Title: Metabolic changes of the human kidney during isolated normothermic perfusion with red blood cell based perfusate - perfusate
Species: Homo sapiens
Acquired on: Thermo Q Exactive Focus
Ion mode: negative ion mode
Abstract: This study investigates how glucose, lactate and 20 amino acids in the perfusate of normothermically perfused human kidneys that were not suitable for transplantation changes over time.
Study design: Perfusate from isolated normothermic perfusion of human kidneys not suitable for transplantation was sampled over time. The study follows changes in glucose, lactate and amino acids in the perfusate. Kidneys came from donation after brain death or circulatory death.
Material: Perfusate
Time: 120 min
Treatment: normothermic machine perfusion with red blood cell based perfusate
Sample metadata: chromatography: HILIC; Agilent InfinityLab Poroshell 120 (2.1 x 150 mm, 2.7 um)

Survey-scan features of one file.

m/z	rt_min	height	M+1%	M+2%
537.415	1.50	1.9e5	-	-
244.137	1.50	1.5e5	-	-
213.149	1.50	1.4e5	-	-
389.136	1.50	1.3e5	-	-
463.342	1.50	1.3e5	-	-
313.238	1.50	1.3e5	-	-
519.405	1.50	1.2e5	-	-
221.082	1.50	1.2e5	-	-
591.462	1.50	1.0e5	-	-
517.389	1.50	9.5e4	-	-
173.118	1.50	9.2e4	-	-
575.467	1.50	8.6e4	-	-
451.342	1.50	8.6e4	-	-
243.196	1.50	8.5e4	-	-
555.154	1.50	7.5e4	-	-
155.071	1.50	7.3e4	-	-
437.327	1.50	7.1e4	-	-
205.123	1.50	7.1e4	-	-
370.168	1.50	6.7e4	-	-
211.097	1.50	5.8e4	-	-
183.102	1.50	5.8e4	-	-
185.118	1.51	1.6e5	-	-
288.074	1.51	1.4e5	-	-
235.973	1.51	9.7e4	-	-
211.058	1.51	8.3e4	-	-
75.009	1.51	7.9e4	-	-
147.066	1.51	6.9e4	-	-
348.103	1.51	6.7e4	-	-
183.015	1.52	1.6e5	-	-
238.870	1.52	7.1e4	-	-
85.029	1.52	5.9e4	-	-
236.870	1.52	4.2e4	-	-
131.010	1.52	3.7e4	-	-
96.976	1.52	8.6e4	-	-
242.872	1.52	4.0e4	-	-
119.000	1.52	3.4e4	-	-
234.976	1.53	2.8e5	-	-
287.082	1.53	1.3e5	-	-
146.908	1.53	1.3e5	-	-
173.009	1.53	6.7e4	-	-
98.972	1.53	6.4e4	-	-
173.072	1.53	5.6e4	-	-
364.055	1.53	4.7e4	-	-
99.006	1.53	1.6e5	-	-
137.035	1.53	1.1e5	-	-
123.989	1.53	6.4e4	-	-
167.057	1.53	6.1e4	-	-
83.025	1.53	4.7e4	-	-
226.801	1.53	4.6e4	-	-
74.033	1.53	4.3e4	-	-
349.098	1.53	4.2e4	-	-
239.871	1.53	4.1e4	-	-
100.985	1.53	2.9e4	-	-
179.918	1.54	9.0e4	-	-
186.077	1.54	7.7e4	-	-
156.998	1.54	6.7e4	-	-
234.872	1.54	6.3e4	-	-
114.020	1.54	3.9e4	-	-
101.981	1.54	3.6e4	-	-
159.869	1.55	8.4e4	-	-
224.803	1.55	6.6e4	-	-
214.047	1.55	5.1e4	-	-
127.897	1.55	4.6e4	-	-
169.025	1.55	4.3e4	-	-
224.096	1.55	3.0e4	-	-
125.900	1.55	1.0e5	-	-
235.953	1.55	5.1e4	-	-
154.947	1.55	3.3e4	-	-
304.078	1.56	5.4e4	-	-
123.027	1.56	4.8e4	-	-
147.946	1.57	7.3e4	-	-
148.906	1.57	5.8e4	-	-
149.944	1.57	3.6e4	-	-
111.000	1.57	3.3e4	-	-
162.982	1.57	4.9e4	-	-
181.917	1.57	4.2e4	-	-
153.992	1.57	3.3e4	-	-
332.084	1.58	9.9e4	-	-
173.957	1.58	3.2e4	-	-
163.040	1.58	3.1e4	-	-
166.983	1.59	2.8e5	-	-
247.990	1.59	1.1e5	-	-
156.991	1.60	2.7e5	-	-
113.097	1.61	5.4e4	-	-
105.019	1.62	6.5e4	-	-
199.823	1.62	4.9e4	-	-
453.085	1.62	4.3e4	-	-
202.091	1.62	3.2e4	-	-
178.815	1.62	2.0e5	-	-
103.040	1.62	1.6e5	-	-
355.165	1.62	1.5e5	-	-
368.081	1.62	1.4e5	-	-
438.137	1.62	1.2e5	18	-
113.022	1.62	1.1e5	-	-
435.164	1.62	4.1e4	-	-
123.012	1.62	3.9e4	-	-
133.087	1.62	3.0e4	-	-
437.143	1.62	2.9e4	-	-
188.075	1.63	5.6e4	-	-
241.105	1.63	3.8e4	-	-
